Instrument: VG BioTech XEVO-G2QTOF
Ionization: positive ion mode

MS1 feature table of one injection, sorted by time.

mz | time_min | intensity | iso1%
569.241 | 5.49 | 2.0e2 | -
425.305 | 5.49 | 1.6e2 | -
283.205 | 5.49 | 3.5e2 | -
239.182 | 5.49 | 2.6e2 | -
569.248 | 5.49 | 2.0e2 | -
409.181 | 5.49 | 1.6e2 | -
283.208 | 5.50 | 2.6e2 | -
593.279 | 5.50 | 1.5e2 | -
443.311 | 5.50 | 1.5e2 | -
295.107 | 5.50 | 1.5e2 | -
239.167 | 5.50 | 1.3e2 | -
625.200 | 5.51 | 1.7e2 | -
169.977 | 5.51 | 1.6e2 | -
111.023 | 5.51 | 1.6e2 | -
224.162 | 5.51 | 1.4e2 | -
311.202 | 5.51 | 3.4e2 | -
549.190 | 5.51 | 1.9e2 | -
285.182 | 5.51 | 1.8e2 | -
102.013 | 5.54 | 1.4e2 | -
548.213 | 5.55 | 3.7e2 | -
95.083 | 5.55 | 1.5e2 | -
549.224 | 5.57 | 2.8e2 | -
151.075 | 5.57 | 2.8e2 | -
1166.458 | 5.57 | 2.4e2 | -
281.155 | 5.57 | 2.0e2 | -
548.332 | 5.57 | 1.8e2 | -
1071.504 | 5.57 | 1.8e2 | -
109.064 | 5.57 | 1.3e2 | -
541.216 | 5.57 | 1.2e2 | -
567.235 | 5.59 | 1.9e2 | -
527.196 | 5.59 | 1.8e2 | -
1183.455 | 5.61 | 2.9e2 | -
1166.417 | 5.61 | 2.1e2 | -
107.083 | 5.61 | 1.4e2 | -
551.239 | 5.62 | 2.0e2 | -
705.333 | 5.62 | 1.6e2 | -
533.212 | 5.68 | 3.7e2 | -
110.019 | 5.68 | 2.8e2 | -
187.059 | 5.68 | 2.0e2 | -
597.249 | 5.68 | 1.3e2 | -
171.101 | 5.68 | 1.2e2 | -
406.205 | 5.69 | 3.5e2 | -
139.111 | 5.69 | 2.9e2 | -
130.965 | 5.69 | 2.5e2 | -
405.277 | 5.69 | 2.3e2 | -
130.004 | 5.69 | 2.7e2 | -
737.344 | 5.69 | 2.2e2 | -
551.225 | 5.69 | 2.2e2 | -
703.345 | 5.69 | 1.5e2 | -
205.067 | 5.69 | 1.4e2 | -
407.283 | 5.69 | 1.3e2 | -
112.017 | 5.70 | 4.1e2 | -
541.220 | 5.70 | 2.9e2 | -
299.166 | 5.70 | 1.9e2 | -
703.324 | 5.70 | 3.2e2 | -
534.226 | 5.70 | 2.6e2 | -
521.300 | 5.70 | 2.4e2 | -
546.316 | 5.70 | 2.0e2 | -
299.169 | 5.71 | 2.7e2 | -
130.011 | 5.71 | 1.8e2 | -
102.013 | 5.71 | 1.5e2 | -
1005.528 | 5.71 | 3.5e2 | 82
535.249 | 5.71 | 3.4e2 | -
583.207 | 5.71 | 1.4e2 | -
549.327 | 5.71 | 1.4e2 | -
525.273 | 5.71 | 1.2e2 | -
587.346 | 5.72 | 2.1e2 | -
487.255 | 5.72 | 2.1e2 | -
784.429 | 5.72 | 1.4e2 | -
199.989 | 5.72 | 1.3e2 | -
423.287 | 5.72 | 3.7e2 | -
1005.548 | 5.72 | 2.1e2 | -
707.364 | 5.72 | 1.6e2 | -
807.362 | 5.72 | 1.4e2 | -
546.300 | 5.72 | 1.3e2 | -
405.284 | 5.72 | 1.2e2 | -
365.144 | 5.73 | 3.0e2 | -
623.193 | 5.73 | 2.7e2 | -
553.250 | 5.73 | 1.6e2 | -
188.957 | 5.73 | 1.6e2 | -
127.039 | 5.73 | 1.5e2 | -
767.400 | 5.74 | 2.5e2 | -
602.315 | 5.74 | 2.4e2 | 42
550.224 | 5.74 | 1.5e2 | -
1170.479 | 5.74 | 1.4e2 | -
707.391 | 5.74 | 1.4e2 | -
504.307 | 5.74 | 1.2e2 | -
433.241 | 5.74 | 4.0e2 | -
1169.457 | 5.74 | 2.6e2 | -
602.264 | 5.74 | 2.1e2 | -
623.202 | 5.74 | 2.1e2 | -
110.021 | 5.74 | 2.0e2 | -
784.405 | 5.74 | 1.8e2 | -
424.293 | 5.74 | 1.5e2 | -
224.171 | 5.74 | 1.4e2 | -
153.129 | 5.74 | 1.4e2 | -
1089.540 | 5.75 | 2.1e2 | -
1071.499 | 5.75 | 1.7e2 | -
149.932 | 5.75 | 1.5e2 | -
780.373 | 5.75 | 1.5e2 | -
1170.443 | 5.75 | 1.5e2 | -
531.209 | 5.76 | 2.8e2 | 55
415.224 | 5.76 | 1.8e2 | -
583.217 | 5.76 | 1.7e2 | -
171.095 | 5.76 | 1.2e2 | -
576.301 | 5.76 | 1.3e2 | -
195.140 | 5.76 | 1.2e2 | -
139.985 | 5.77 | 1.6e2 | -
190.958 | 5.78 | 2.1e2 | -
171.144 | 5.78 | 1.2e2 | -
130.008 | 5.79 | 2.8e2 | -
147.929 | 5.79 | 1.7e2 | -
139.990 | 5.79 | 1.6e2 | -
111.522 | 5.79 | 1.6e2 | -
112.017 | 5.80 | 2.8e2 | -
224.165 | 5.80 | 2.2e2 | -
182.963 | 5.80 | 1.4e2 | -
130.965 | 5.80 | 2.2e2 | -
90.504 | 5.80 | 1.2e2 | -
130.969 | 5.80 | 2.5e2 | -
128.950 | 5.80 | 2.3e2 | -
186.952 | 5.80 | 1.6e2 | -
453.264 | 5.80 | 1.2e2 | -
171.101 | 5.83 | 3.9e2 | -
452.246 | 5.83 | 3.1e2 | -
435.255 | 5.83 | 2.4e2 | -
125.059 | 5.83 | 1.9e2 | -
603.257 | 5.84 | 2.9e2 | -
631.288 | 5.84 | 1.2e2 | -
109.062 | 5.84 | 1.2e2 | -
1115.449 | 5.87 | 3.6e2 | -
107.087 | 5.87 | 2.0e2 | -
525.224 | 5.87 | 1.9e2 | -
109.066 | 5.87 | 1.8e2 | -
1098.421 | 5.87 | 1.4e2 | -
301.185 | 5.89 | 4.0e2 | -
513.200 | 5.89 | 3.6e2 | -
736.312 | 5.89 | 2.7e2 | -
999.464 | 5.89 | 2.6e2 | -
449.236 | 5.89 | 2.0e2 | -
570.249 | 5.89 | 1.9e2 | -
95.086 | 5.89 | 1.5e2 | -
974.520 | 5.89 | 1.2e2 | -
471.273 | 5.91 | 2.5e2 | -
169.123 | 5.91 | 1.4e2 | -
186.954 | 5.96 | 1.9e2 | -
153.125 | 5.96 | 1.3e2 | -
128.948 | 5.98 | 2.1e2 | -
469.265 | 5.98 | 2.0e2 | -
186.959 | 5.98 | 1.8e2 | -
601.307 | 6.00 | 2.4e2 | -
182.987 | 6.00 | 1.2e2 | -
275.200 | 6.00 | 1.2e2 | -
295.228 | 6.01 | 1.6e2 | -
184.986 | 6.01 | 2.0e2 | -
128.947 | 6.01 | 2.1e2 | -
223.989 | 6.02 | 1.6e2 | -
209.153 | 6.02 | 1.2e2 | -
1006.509 | 6.03 | 2.4e2 | -
521.284 | 6.03 | 2.0e2 | -
171.150 | 6.03 | 1.6e2 | -
531.198 | 6.03 | 1.2e2 | -
449.228 | 6.04 | 2.2e2 | -
139.109 | 6.04 | 1.4e2 | -
183.140 | 6.04 | 1.3e2 | -
300.167 | 6.04 | 2.3e2 | -
151.110 | 6.05 | 2.3e2 | -
89.506 | 6.05 | 1.2e2 | -
133.100 | 6.06 | 3.3e2 | -
549.334 | 6.06 | 1.6e2 | -
188.952 | 6.06 | 1.3e2 | -
147.118 | 6.07 | 1.6e2 | -
295.224 | 6.07 | 1.5e2 | -
90.509 | 6.07 | 1.5e2 | -
91.501 | 6.07 | 1.2e2 | -
111.521 | 6.07 | 1.9e2 | -
153.124 | 6.07 | 1.4e2 | -
169.976 | 6.07 | 2.2e2 | -
533.228 | 6.08 | 1.7e2 | -
149.934 | 6.08 | 1.3e2 | -
110.019 | 6.11 | 2.6e2 | -
186.957 | 6.11 | 2.0e2 | -
184.988 | 6.11 | 1.6e2 | -
143.035 | 6.11 | 2.0e2 | -
224.162 | 6.11 | 1.8e2 | -
113.099 | 6.11 | 1.2e2 | -
147.932 | 6.11 | 1.2e2 | -
169.979 | 6.11 | 2.9e2 | -
153.129 | 6.11 | 2.4e2 | -
188.954 | 6.11 | 1.2e2 | -
182.985 | 6.12 | 1.7e2 | -
184.983 | 6.12 | 1.4e2 | -
143.041 | 6.12 | 1.6e2 | -
470.263 | 6.12 | 2.2e2 | -
451.252 | 6.13 | 2.0e2 | -
265.160 | 6.13 | 2.0e2 | -
525.229 | 6.13 | 3.7e2 | -
973.522 | 6.13 | 3.0e2 | -
223.990 | 6.13 | 1.2e2 | -
149.930 | 6.14 | 1.7e2 | -
